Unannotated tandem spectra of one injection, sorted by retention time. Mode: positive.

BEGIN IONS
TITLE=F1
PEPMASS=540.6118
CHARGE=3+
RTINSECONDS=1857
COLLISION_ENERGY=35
217.0493 7
258.3191 8
310.2499 28
327.3062 17
367.8940 33
394.1334 12
410.1099 18
411.3787 51
439.2902 100
443.3613 51
472.2234 14
513.4672 31
517.2877 11
522.0283 53
523.2708 89
524.2633 29
875.6384 15
END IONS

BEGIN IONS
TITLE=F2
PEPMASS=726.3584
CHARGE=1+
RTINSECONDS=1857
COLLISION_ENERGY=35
262.1641 3
359.0046 7
384.2629 7
390.3555 5
408.9655 9
437.2705 9
443.4764 13
444.9573 12
450.2540 10
471.2255 12
520.1224 7
537.2601 5
543.6149 15
544.9694 8
555.3015 10
564.3739 5
572.2711 13
588.7454 12
596.3304 12
602.3430 18
609.3434 41
613.4637 55
614.4109 13
627.3477 75
628.4380 34
669.6551 4
671.0942 16
681.6557 6
685.6704 8
690.3207 13
694.3666 12
695.6060 9
697.4546 6
698.1318 3
707.1991 62
708.3349 100
END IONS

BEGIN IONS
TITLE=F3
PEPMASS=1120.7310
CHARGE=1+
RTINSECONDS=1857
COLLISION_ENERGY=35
490.4232 12
608.4990 6
639.2717 10
661.7385 7
673.1017 11
683.6846 6
739.6486 7
750.4942 12
765.5259 37
777.8601 9
784.1523 9
798.3308 21
808.7218 14
863.1788 29
868.4946 16
878.2377 11
879.3901 15
889.8500 14
912.4417 43
922.5516 17
935.1912 11
939.6252 22
940.8864 15
948.9135 9
958.4087 5
964.8085 13
987.9388 9
990.2574 55
994.5752 36
1007.8008 58
1010.6580 17
1062.8700 32
1063.6528 6
1077.6516 4
1093.6753 100
1103.9829 19
END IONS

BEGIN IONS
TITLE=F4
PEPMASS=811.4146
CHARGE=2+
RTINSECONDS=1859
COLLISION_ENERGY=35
308.2409 5
439.1272 4
456.2617 4
538.2554 2
626.2764 2
657.5450 2
666.0717 22
667.0417 3
671.4332 5
679.8622 36
680.5046 48
681.5974 4
722.4027 9
723.1041 14
727.6747 8
728.4445 2
736.3762 86
737.0955 100
780.2747 2
788.1317 29
788.9456 8
793.0741 9
793.8017 9
801.8145 10
994.4001 7
995.5586 4
1065.4797 10
1066.5137 7
1164.5476 25
1165.5868 15
1166.5637 6
1221.5459 11
1222.6127 7
1223.6697 3
END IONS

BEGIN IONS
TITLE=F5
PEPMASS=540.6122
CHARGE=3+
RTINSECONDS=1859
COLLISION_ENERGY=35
165.2322 8
197.3017 16
224.2973 15
250.3157 27
275.1449 12
295.3863 16
297.1536 16
298.2774 10
310.0236 12
329.2667 12
368.3429 42
375.5672 17
379.2767 8
390.2260 12
424.7016 22
430.1321 31
431.1274 39
436.0904 20
443.4099 13
449.2387 14
457.1355 4
463.0735 16
467.5630 23
494.8779 11
497.4001 8
498.0248 22
504.5249 6
510.3381 26
512.2285 9
523.0191 100
END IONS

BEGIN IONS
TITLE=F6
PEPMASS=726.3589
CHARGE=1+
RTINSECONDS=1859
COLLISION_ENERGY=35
317.2627 11
353.3295 12
357.2554 11
371.2240 9
475.3888 10
501.2824 8
515.5598 18
519.6992 26
533.8901 13
537.9514 13
546.4279 10
550.1220 10
559.2310 21
560.8391 10
562.4676 9
565.3188 8
571.5995 13
585.7332 18
596.4854 69
597.6321 8
599.5300 18
608.4177 50
609.3486 31
613.5800 48
614.4869 22
618.3287 11
627.3713 47
628.3312 24
637.3425 7
640.4364 16
652.3210 13
676.4769 15
679.6507 18
694.2776 7
708.2165 100
710.2880 12
END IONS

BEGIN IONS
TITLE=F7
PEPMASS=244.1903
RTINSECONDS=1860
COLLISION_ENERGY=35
226.1516 100
END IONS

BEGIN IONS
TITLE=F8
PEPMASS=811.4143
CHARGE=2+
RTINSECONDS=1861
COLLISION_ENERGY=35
308.2062 2
456.3339 2
666.1451 13
679.8605 26
680.4736 32
681.5167 2
722.7385 13
723.5577 2
727.6301 4
728.5137 3
736.6022 100
737.4673 21
787.8539 9
788.6519 12
793.2112 7
793.9763 5
801.3730 2
802.0148 5
994.4411 3
995.4193 3
1065.4824 7
1066.5303 4
1164.5256 16
1165.6190 12
1166.6816 2
1221.7170 6
1222.6376 6
1223.6814 2
END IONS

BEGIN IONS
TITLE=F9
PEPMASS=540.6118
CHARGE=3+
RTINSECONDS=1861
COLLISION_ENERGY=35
168.8318 41
298.2030 33
303.2035 10
310.1852 27
312.2150 21
313.8946 34
334.4106 9
337.6397 46
348.1431 78
366.2939 36
378.8047 40
411.2830 23
419.4156 12
466.1072 41
482.9354 26
495.1673 19
499.3589 37
512.3942 100
523.3190 5
807.9709 50
END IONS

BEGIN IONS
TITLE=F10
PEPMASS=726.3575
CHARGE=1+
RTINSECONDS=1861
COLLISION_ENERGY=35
267.1360 7
267.9738 6
315.3544 9
333.3508 6
338.1479 8
340.3575 11
395.1932 24
402.0629 14
444.8281 11
517.3182 8
546.5823 7
554.6634 18
556.4154 13
576.5803 12
581.4046 21
585.0070 8
596.5442 30
608.1683 14
609.1801 29
610.1420 7
613.4065 40
614.4669 38
623.2592 7
627.4811 100
628.6763 28
635.6141 9
636.3001 32
637.4468 19
646.2925 10
661.4389 6
677.3387 6
680.1840 7
681.6230 12
692.4211 8
707.6622 57
708.4239 41
END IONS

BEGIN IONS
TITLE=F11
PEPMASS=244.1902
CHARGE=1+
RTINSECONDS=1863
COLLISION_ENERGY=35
226.1267 100
END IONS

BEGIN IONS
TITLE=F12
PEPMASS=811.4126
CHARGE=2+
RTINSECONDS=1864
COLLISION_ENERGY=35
308.3265 2
665.8062 6
666.4960 9
679.8173 22
680.5488 33
722.3694 4
723.1143 8
727.6894 4
728.4363 2
736.6465 100
737.5079 15
788.1932 15
788.9874 5
793.2171 7
794.0855 5
801.8150 4
994.3928 3
1065.4347 6
1066.4082 4
1164.6000 13
1165.6040 12
1166.6157 4
1221.6492 5
1222.6367 5
END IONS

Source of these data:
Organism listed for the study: Brassica oleracea var. capitata
Mass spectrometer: LTQ-FT (Thermo Fisher Scientific)
This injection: organism: Brassica oleracea var. capitata; cultivar: Satsukiou; tissue: leaf
Data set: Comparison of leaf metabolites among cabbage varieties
